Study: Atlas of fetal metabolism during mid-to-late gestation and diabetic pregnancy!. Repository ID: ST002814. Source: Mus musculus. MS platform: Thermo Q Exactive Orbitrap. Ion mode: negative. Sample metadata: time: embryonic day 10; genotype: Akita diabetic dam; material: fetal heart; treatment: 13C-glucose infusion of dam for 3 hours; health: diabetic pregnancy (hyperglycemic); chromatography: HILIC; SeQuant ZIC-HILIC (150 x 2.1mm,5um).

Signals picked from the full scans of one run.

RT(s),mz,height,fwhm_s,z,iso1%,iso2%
115,185.081,1.4e6,14,-,-,-
115,311.076,1.4e6,11,-,-,-
115,145.122,1.3e6,11,-,-,-
115,187.096,1.3e6,14,-,-,-
115,165.018,1.2e6,14,-,-,-
115,169.086,1.0e6,22,-,-,-
115,239.091,9.4e5,19,-,-,-
115,194.987,7.8e5,11,-,-,-
115,213.160,7.1e5,8,-,-,-
115,267.087,5.5e5,11,-,-,-
118,135.044,8.1e7,11,1,8,-
118,115.075,4.4e7,11,-,-,-
118,199.144,3.5e7,9,1,10,-
118,299.113,4.4e6,14,-,-,-
118,181.133,2.5e6,9,-,-,-
118,243.159,2.2e6,11,-,-,-
118,283.118,2.0e6,11,1,15,-
118,254.116,1.9e6,14,-,-,-
118,113.059,1.7e6,19,-,-,-
118,257.175,1.5e6,11,-,-,-
118,112.984,1.5e6,17,-,-,-
118,143.070,1.2e6,17,-,-,-
118,203.091,1.0e6,14,-,-,-
118,229.144,9.0e5,19,-,-,-
118,159.065,7.8e5,9,-,-,-
118,202.107,7.8e5,9,-,-,-
118,173.081,7.7e5,11,-,-,-
118,685.433,7.3e5,11,-,-,-
118,217.107,6.9e5,11,-,-,-
118,400.196,6.0e5,14,-,-,-
118,200.128,5.8e5,9,-,-,-
121,101.059,5.4e6,44,-,-,-
121,186.112,1.4e6,66,-,-,-
121,137.023,1.0e6,23,-,-,-
121,213.963,6.8e5,17,-,-,-
124,171.011,7.1e5,26,-,-,-
126,115.038,7.2e5,63,-,-,-
129,148.999,8.1e6,24,1,3,-
129,179.010,1.0e6,24,-,-,-
129,91.021,9.3e5,24,-,-,-
129,665.300,7.9e5,15,1,38,-
129,103.075,7.5e5,24,-,-,-
132,121.011,5.3e6,24,-,-,-
135,121.023,7.7e6,12,1,8,-
135,121.024,6.8e6,9,1,9,-
135,121.018,3.4e6,27,1,9,-
135,120.992,3.2e6,12,1,10,-
135,121.021,2.5e6,43,1,12,-
135,121.008,1.3e6,12,-,-,-
138,122.031,9.9e7,43,1,3,-
138,121.033,9.6e6,39,1,8,52
138,121.041,7.5e6,24,1,10,-
138,121.032,7.0e6,39,1,11,71
138,121.034,3.9e6,36,-,-,-
138,77.038,3.7e6,43,1,10,-
138,93.033,5.4e5,46,-,-,-
141,121.028,1.3e9,43,1,0,-
144,121.043,1.2e7,39,1,6,-
144,87.044,3.2e6,12,-,-,-
144,121.064,3.0e6,21,-,-,-
144,122.045,9.2e5,34,-,-,-
147,121.009,4.6e6,27,1,11,-
147,154.997,1.4e6,18,-,-,-
147,120.922,8.6e5,43,-,-,-
150,121.135,6.0e5,21,-,-,-
153,121.038,2.0e6,33,-,-,-
157,87.044,4.6e6,43,-,-,-
157,121.046,4.0e6,21,-,-,-
157,117.054,2.2e6,52,-,-,-
157,121.063,1.7e6,21,-,-,-
160,121.013,1.2e7,43,-,-,-
166,121.063,2.7e6,15,-,-,-
169,217.003,1.4e6,59,-,-,-
172,121.043,5.0e6,22,-,-,-
172,121.014,4.6e6,19,-,-,-
172,121.047,1.7e6,21,-,-,-
172,85.028,1.1e6,53,-,-,-
175,133.990,9.6e5,34,-,-,-
175,138.018,6.9e5,44,-,-,-
181,136.998,1.6e6,22,1,6,-
184,121.064,5.7e5,19,-,-,-
197,111.019,1.4e6,44,1,11,-
203,87.007,7.0e5,47,1,11,-
210,73.028,1.4e6,47,1,4,-
210,166.017,9.9e5,13,-,-,-
213,218.102,6.5e6,72,1,9,-
216,103.039,7.1e6,9,-,-,-
219,134.046,1.6e6,38,1,9,-
222,89.023,1.5e6,9,-,-,-
222,166.017,1.2e6,40,1,5,-
225,103.039,8.1e6,56,1,5,1
225,92.033,2.4e6,9,-,-,-
229,181.049,6.9e5,43,1,10,-
232,139.997,1.2e6,31,1,5,-
235,89.023,6.2e7,16,1,3,-
241,164.070,4.3e6,28,-,-,-
244,89.023,6.5e7,24,1,0,11
244,92.033,3.1e7,18,-,-,-
244,90.026,9.2e6,24,1,1,3
247,130.086,6.2e5,9,-,-,-
250,135.065,6.9e6,34,1,5,1
250,165.076,7.0e5,40,1,9,-
253,89.014,6.5e5,28,-,-,-
253,89.033,5.4e5,25,1,14,-
256,89.023,5.5e7,22,1,0,-
259,90.026,7.7e6,22,-,-,-
259,360.071,1.1e6,53,1,17,9
259,94.979,1.0e6,68,-,-,-
259,89.032,5.4e5,16,1,14,-
263,152.001,2.5e6,22,1,3,4
263,128.034,1.7e6,19,1,6,2
263,161.044,5.4e5,22,1,8,-
275,89.023,2.7e7,19,-,-,-
275,130.086,8.4e6,44,1,6,-
275,146.965,2.0e6,28,-,-,-
275,273.076,7.5e5,28,1,9,4
278,152.009,6.8e5,31,1,5,-
284,155.008,1.6e6,37,1,5,-
284,128.034,1.0e6,28,-,-,-
284,111.019,6.3e5,34,-,-,-
291,139.013,1.2e6,31,1,5,2
294,146.045,1.7e6,38,1,6,95
303,203.081,7.3e5,28,-,-,-
313,199.036,6.9e7,47,1,6,1
313,399.081,2.9e7,40,1,11,3
319,621.108,8.5e5,37,1,19,5
319,410.124,6.0e5,56,-,-,-
319,75.007,5.8e5,117,-,-,-
325,191.019,3.2e6,44,1,7,1
325,391.064,1.7e6,31,1,13,3
328,129.018,1.2e6,47,-,-,-
331,421.064,7.4e5,50,-,-,-
334,116.070,5.6e6,28,1,5,-
344,171.065,5.7e5,47,1,9,-
344,433.122,5.4e5,22,1,20,13
347,376.117,1.2e6,41,1,15,4
350,187.096,2.4e6,44,1,9,-
356,114.055,4.9e6,28,1,5,1
356,94.979,6.6e5,98,-,-,-
360,180.065,2.4e6,32,1,9,-
363,149.044,7.8e5,38,1,5,-
375,179.055,1.2e6,70,1,7,-
375,222.097,1.1e6,26,1,8,-
375,101.023,7.5e5,26,1,4,-
379,116.034,7.1e5,26,1,4,-
382,96.968,1.9e6,10,-,-,-
385,173.092,6.3e5,23,1,14,-
389,135.028,9.4e6,45,1,8,1
389,98.965,5.4e6,13,-,-,-
389,203.091,7.1e5,13,-,-,-
389,139.042,7.0e5,42,-,-,-
389,318.001,5.9e5,13,-,-,-
389,316.003,5.8e5,13,-,-,-
392,272.054,7.0e6,16,1,9,32
392,163.023,1.5e6,26,1,5,-
392,287.051,1.1e6,20,1,12,4
392,196.073,7.7e5,20,1,6,35
392,133.013,6.4e5,26,1,6,-
395,96.968,2.3e7,13,-,-,-
395,173.081,2.9e6,16,1,8,-
395,246.056,2.2e6,45,1,6,45
395,115.002,1.4e6,23,-,-,-
395,92.927,1.2e6,19,-,-,-
395,94.924,9.0e5,19,-,-,-
395,169.097,6.7e5,22,1,8,-
398,245.042,3.9e6,16,1,8,2
398,197.021,2.2e6,16,1,5,-
398,167.020,5.8e5,22,1,7,-
401,217.047,4.7e6,29,1,14,7
401,223.068,1.2e6,29,-,-,-
401,411.082,1.1e6,16,1,11,-
404,305.044,1.0e6,29,1,12,4
411,115.002,1.3e6,13,-,-,-
421,118.050,8.6e6,19,1,4,-
424,72.942,1.7e6,26,-,-,-
424,70.945,9.3e5,26,-,-,-
427,381.071,5.1e6,19,1,13,3
427,190.031,1.0e6,22,-,-,-
430,133.051,3.7e6,29,-,-,-
430,292.072,3.0e6,16,1,9,30
430,115.002,2.3e6,26,1,5,-
430,130.061,2.2e6,25,1,4,-
430,166.038,1.1e6,13,-,-,-
430,242.079,9.6e5,16,1,8,-
434,215.032,9.6e7,12,-,-,-
434,221.052,6.4e7,12,1,0,34
434,195.050,4.3e7,16,1,7,1
434,96.968,3.7e7,42,1,1,37
434,217.029,3.2e7,12,1,25,18
434,216.035,2.6e7,12,-,-,-
434,217.038,1.9e7,12,-,-,-
434,218.042,1.5e7,12,1,23,32
434,220.048,6.1e6,12,-,-,-
434,165.039,2.9e6,12,1,6,-
434,159.065,2.6e6,12,1,6,-
434,222.046,2.0e6,12,-,-,-
434,187.060,9.2e5,12,-,-,-
434,275.053,7.1e5,25,1,10,35
434,201.070,6.2e5,19,1,12,-
434,160.841,5.8e5,16,-,-,-
434,162.838,5.7e5,12,-,-,-
437,155.008,2.0e6,13,-,-,-
437,318.095,1.0e6,16,1,11,-
437,205.034,9.6e5,13,1,22,20
437,260.980,6.9e5,13,-,-,-
437,171.005,5.5e5,16,-,-,-
440,283.264,1.7e6,66,1,21,3
440,124.020,1.4e6,16,1,3,-
440,124.002,8.0e5,16,-,-,-
443,124.006,1.5e8,22,1,0,5
443,249.021,1.3e7,19,1,4,8
443,125.009,3.1e6,22,-,-,-
443,88.039,2.3e6,22,1,5,3
443,499.050,1.1e6,22,1,11,18
443,89.023,1.0e6,47,1,13,12
443,125.005,9.8e5,22,-,-,-
443,79.955,9.5e5,16,-,-,-
443,624.064,5.4e5,19,1,15,24
446,304.070,2.0e6,25,1,30,5
446,310.090,1.4e6,25,-,-,-
446,124.022,8.5e5,16,1,5,-
446,179.055,6.8e5,31,-,-,-
446,124.010,5.7e5,25,1,16,-
446,92.033,5.5e5,35,-,-,-
449,346.055,3.7e6,19,1,13,7
449,662.100,1.6e6,22,1,29,12
449,123.991,1.0e6,22,-,-,-
449,471.069,5.6e5,19,1,23,9
449,124.042,5.6e5,16,-,-,-
453,145.060,1.4e7,19,1,9,7
453,108.011,1.9e6,19,-,-,-
456,131.045,4.2e6,19,1,5,-
456,271.003,8.2e5,19,-,-,-
459,165.018,2.4e7,22,1,9,1
459,121.028,5.9e6,38,1,7,-
459,154.061,2.3e6,28,1,6,-
459,431.090,1.4e6,15,1,17,7
459,218.066,9.9e5,19,1,18,17
465,306.076,7.3e6,22,1,11,4
465,166.053,1.3e6,83,-,-,-
468,286.060,5.5e6,19,1,28,20
468,292.080,3.6e6,19,1,2,4
468,263.009,1.9e6,15,1,5,-
468,231.061,1.1e6,16,1,10,7
468,289.070,9.0e5,19,1,26,-
468,145.049,8.7e5,22,-,-,-
468,131.000,7.4e5,19,-,-,-
471,146.044,3.0e7,9,-,-,-
471,94.979,2.0e6,35,-,-,-
471,214.048,1.8e6,22,1,5,2
471,188.055,1.5e6,19,1,9,5
474,104.034,1.4e6,19,-,-,-
474,261.072,1.2e6,16,1,16,17
478,148.051,1.3e7,19,-,-,-
478,147.048,1.2e7,19,-,-,-
478,244.058,1.1e7,19,1,6,1
478,96.968,8.8e6,19,-,-,-
478,149.055,3.5e6,16,-,-,-
478,182.058,2.6e6,19,1,5,-
478,128.034,1.8e6,22,-,-,-
478,150.058,1.1e6,19,1,15,-
478,102.055,9.9e5,22,-,-,-
478,78.958,8.4e5,22,-,-,-
478,329.111,7.3e5,19,1,35,-
478,122.984,5.7e5,19,-,-,-
481,110.984,1.9e6,19,-,-,-
481,156.029,1.5e6,19,1,6,-
481,145.013,5.4e5,31,1,13,-
487,174.039,2.0e7,19,1,9,5
487,132.029,1.8e7,22,-,-,-
487,133.032,5.0e6,16,1,3,22
487,160.060,4.5e6,19,1,6,1
487,134.035,3.7e6,22,1,11,3
493,161.044,1.4e6,41,1,6,-
493,131.034,1.2e6,19,1,5,-
493,159.029,8.9e5,22,1,6,-
496,181.013,9.5e5,26,1,8,-
500,147.029,5.6e6,39,-,-,-
500,166.013,1.4e6,39,1,6,-
500,171.005,1.2e6,19,1,11,5
503,191.019,7.5e6,29,1,7,1
503,209.029,3.6e6,23,1,5,-
503,129.018,3.1e6,29,1,6,1
503,80.973,1.3e6,19,-,-,-
506,401.056,1.3e6,20,1,13,4
506,419.067,1.1e6,20,1,13,25
506,383.046,6.2e5,20,1,17,5
509,323.028,6.2e5,20,1,22,16
513,210.028,4.5e6,17,1,3,1
513,606.073,2.9e6,20,1,35,30
513,612.093,7.4e5,20,1,34,28
513,609.083,6.9e5,20,1,52,-
513,361.017,6.7e5,17,1,22,13
513,379.027,5.7e5,17,1,17,14
516,117.018,4.9e6,20,1,7,3
516,168.989,9.3e5,20,1,12,-
523,281.030,1.0e6,13,-,-,-
526,140.010,1.0e7,16,1,2,1
526,78.958,2.0e6,10,-,-,-
526,145.013,1.5e6,16,1,20,21
529,237.988,2.4e6,16,-,-,-
532,96.968,2.1e8,10,1,0,1
532,161.008,1.8e6,19,1,5,6
536,96.965,1.5e6,13,-,-,-
536,96.943,1.3e6,19,-,-,-
536,194.872,8.7e5,13,-,-,-
536,182.008,8.5e5,39,-,-,-
536,96.993,7.0e5,13,-,-,-
536,96.955,6.5e5,26,-,-,-
536,96.963,6.2e5,19,-,-,-
539,194.945,2.6e8,19,1,0,2
539,292.923,1.0e8,19,1,1,2
539,176.935,6.8e7,19,1,0,1
539,78.958,2.1e7,19,-,-,-
539,390.899,1.6e7,23,1,1,3
539,488.876,3.5e6,26,-,-,-
539,96.958,2.4e6,16,-,-,-
539,158.924,2.1e6,16,-,-,-
539,96.979,2.1e6,19,-,-,-
539,103.002,1.5e6,23,-,-,-
539,96.971,1.2e6,23,1,6,-
539,586.852,1.0e6,29,-,-,-
539,96.956,8.5e5,16,-,-,-
539,96.942,6.2e5,23,-,-,-
539,96.982,5.6e5,13,-,-,-
542,96.994,8.4e5,13,-,-,-
542,195.019,7.0e5,19,-,-,-
542,96.975,6.8e5,19,-,-,-
542,194.952,6.5e5,30,-,-,-
542,135.019,5.5e5,13,-,-,-
542,96.972,5.5e5,29,1,14,-
542,194.965,5.3e5,23,-,-,-
542,194.957,5.3e5,23,-,-,-
545,96.993,1.2e6,20,-,-,-
545,175.024,6.0e5,20,-,-,-
549,78.958,1.1e7,13,-,-,-
549,115.002,1.1e6,13,-,-,-
549,182.996,5.3e5,20,-,-,-
552,133.013,1.2e7,20,-,-,-
552,134.016,3.3e6,20,-,-,-
552,135.020,2.4e6,17,1,14,4
552,96.980,9.5e5,29,-,-,-
552,136.023,6.4e5,17,1,14,-
555,165.018,7.8e6,17,1,9,1
555,512.821,1.3e6,43,1,6,4
555,200.985,1.0e6,20,1,8,-
559,610.798,5.8e5,33,1,6,6
562,168.989,7.9e5,20,1,16,-
565,207.014,6.2e6,26,1,6,-
565,304.991,9.3e5,26,1,8,-
568,135.028,6.2e6,33,1,4,1
568,152.985,2.8e6,20,1,3,4
568,181.013,1.0e6,20,1,8,-
568,412.881,8.3e5,73,-,-,-
572,183.003,1.5e6,23,1,6,2
572,139.013,1.2e6,23,1,5,-
572,565.046,8.8e5,20,1,51,-
572,571.066,5.7e5,16,1,31,22
585,259.022,1.3e6,20,1,30,25
585,265.042,6.8e5,20,-,-,-
585,356.999,6.2e5,20,1,31,26
589,198.987,6.9e5,23,1,8,-
605,166.053,9.9e5,60,-,-,-
609,200.985,1.8e6,24,1,7,4
612,611.143,2.4e6,17,1,25,9
612,305.068,5.7e5,17,2,25,-
619,88.987,2.5e7,17,1,2,1
619,186.964,3.7e6,20,1,2,1
622,96.959,5.9e6,10,-,-,-
625,138.969,3.5e6,20,1,2,4
625,236.937,5.5e5,17,-,-,-
632,194.926,3.1e7,20,1,0,9
632,96.959,2.0e7,13,1,0,5
632,216.908,1.9e6,23,-,-,-
632,314.876,9.4e5,20,-,-,-
645,194.935,1.0e6,36,-,-,-
652,173.008,3.0e6,17,1,21,21
652,129.018,1.0e6,17,-,-,-
655,191.019,9.6e5,34,1,16,12
659,96.968,3.1e6,51,-,-,-
659,166.053,1.1e6,27,-,-,-
659,194.945,9.8e5,48,-,-,-
662,175.024,1.6e6,20,1,7,-
662,209.008,8.5e5,17,1,9,-
665,183.003,1.1e6,17,1,5,2
665,139.014,9.1e5,17,1,5,3
679,161.008,1.5e6,11,1,5,-
683,117.018,3.8e6,18,1,4,1
683,166.053,1.2e6,49,-,-,-
700,579.026,5.7e5,17,1,38,29
717,96.968,1.8e6,65,-,-,-
717,140.982,1.7e6,18,1,5,1
717,166.053,1.1e6,38,-,-,-
721,116.927,1.6e6,42,-,-,-
738,112.003,1.6e6,21,1,4,-
738,183.988,1.1e6,21,1,6,-
738,210.003,6.7e5,17,1,7,-
742,145.097,2.7e6,20,1,6,-
745,209.008,1.9e6,17,1,9,3
776,173.103,3.0e6,27,1,7,-
